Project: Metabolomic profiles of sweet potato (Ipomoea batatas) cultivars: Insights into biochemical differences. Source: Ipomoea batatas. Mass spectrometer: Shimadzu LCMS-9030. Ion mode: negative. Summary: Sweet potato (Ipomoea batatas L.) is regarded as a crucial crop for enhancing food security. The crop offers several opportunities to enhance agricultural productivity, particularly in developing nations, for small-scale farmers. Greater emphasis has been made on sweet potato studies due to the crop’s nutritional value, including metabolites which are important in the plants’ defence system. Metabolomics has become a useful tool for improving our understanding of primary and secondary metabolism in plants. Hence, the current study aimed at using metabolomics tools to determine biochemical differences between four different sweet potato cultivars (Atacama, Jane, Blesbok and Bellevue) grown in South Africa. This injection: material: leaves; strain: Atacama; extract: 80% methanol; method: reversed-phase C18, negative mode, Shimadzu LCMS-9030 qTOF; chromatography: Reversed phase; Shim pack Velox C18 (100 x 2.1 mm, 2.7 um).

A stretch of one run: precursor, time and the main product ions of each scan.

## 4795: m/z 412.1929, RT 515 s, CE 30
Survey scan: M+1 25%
**abundant, >20%** 283.2650

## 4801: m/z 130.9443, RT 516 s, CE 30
**abundant, >20%** 100.9326

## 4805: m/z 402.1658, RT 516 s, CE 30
**abundant, >20%** 119.9087	135.9024	224.3075

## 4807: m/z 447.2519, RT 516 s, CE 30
**abundant, >20%** 279.2338

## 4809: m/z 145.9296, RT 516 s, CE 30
**abundant, >20%** 101.9333

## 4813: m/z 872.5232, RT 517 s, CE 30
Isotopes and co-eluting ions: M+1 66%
**less abundant, 5-20%** 517.9788
**abundant, >20%** 130.9442	100.9330

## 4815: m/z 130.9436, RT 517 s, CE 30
**abundant, >20%** 100.9332

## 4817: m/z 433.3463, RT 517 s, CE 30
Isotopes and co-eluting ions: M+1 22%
**abundant, >20%** 433.3464	265.1594	152.9960

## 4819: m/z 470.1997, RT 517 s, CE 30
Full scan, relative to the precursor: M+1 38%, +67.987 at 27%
**abundant, >20%** 381.2106	176.5977

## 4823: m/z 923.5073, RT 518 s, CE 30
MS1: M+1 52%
**abundant, >20%** 923.5071	171.0064

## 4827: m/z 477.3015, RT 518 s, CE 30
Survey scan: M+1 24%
**abundant, >20%** 309.2807

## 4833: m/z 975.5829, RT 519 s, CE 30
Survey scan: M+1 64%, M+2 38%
**abundant, >20%** 592.1152

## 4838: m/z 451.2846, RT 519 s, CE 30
**abundant, >20%** 283.2637

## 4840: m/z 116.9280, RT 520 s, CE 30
**abundant, >20%** 100.9246

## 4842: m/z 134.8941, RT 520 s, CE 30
**abundant, >20%** 134.8931

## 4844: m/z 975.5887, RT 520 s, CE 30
**abundant, >20%** 208.6219

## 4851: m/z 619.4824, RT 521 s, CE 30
**abundant, >20%** 619.4824

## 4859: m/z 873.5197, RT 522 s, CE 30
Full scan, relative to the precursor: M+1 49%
**less abundant, 5-20%** 131.9430
**abundant, >20%** 130.9434	100.9329

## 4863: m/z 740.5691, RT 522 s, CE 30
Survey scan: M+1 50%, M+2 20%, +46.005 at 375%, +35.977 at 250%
**abundant, >20%** 560.5129

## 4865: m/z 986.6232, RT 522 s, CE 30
**abundant, >20%** 281.2492	398.1378	940.6252	380.1272

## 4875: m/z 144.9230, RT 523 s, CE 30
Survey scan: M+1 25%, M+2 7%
**abundant, >20%** 100.9322

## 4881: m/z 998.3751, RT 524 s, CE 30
**abundant, >20%** 799.1305

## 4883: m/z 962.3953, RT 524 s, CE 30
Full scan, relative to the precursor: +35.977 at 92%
**abundant, >20%** 225.7142

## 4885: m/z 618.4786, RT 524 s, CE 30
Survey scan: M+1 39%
**less abundant, 5-20%** 350.2389
**abundant, >20%** 618.4791

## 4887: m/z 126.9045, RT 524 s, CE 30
**abundant, >20%** 126.9049

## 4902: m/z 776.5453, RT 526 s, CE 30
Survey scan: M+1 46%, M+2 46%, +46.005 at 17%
**abundant, >20%** 740.5696	776.5469

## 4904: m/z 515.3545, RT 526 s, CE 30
**less abundant, 5-20%** 173.0463	353.2452	191.0535
**abundant, >20%** 515.3536

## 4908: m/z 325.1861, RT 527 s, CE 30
**abundant, >20%** 183.0114	325.1856

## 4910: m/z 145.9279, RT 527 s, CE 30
**abundant, >20%** 100.9244

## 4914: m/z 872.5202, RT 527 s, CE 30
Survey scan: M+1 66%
**abundant, >20%** 130.9443	100.9330
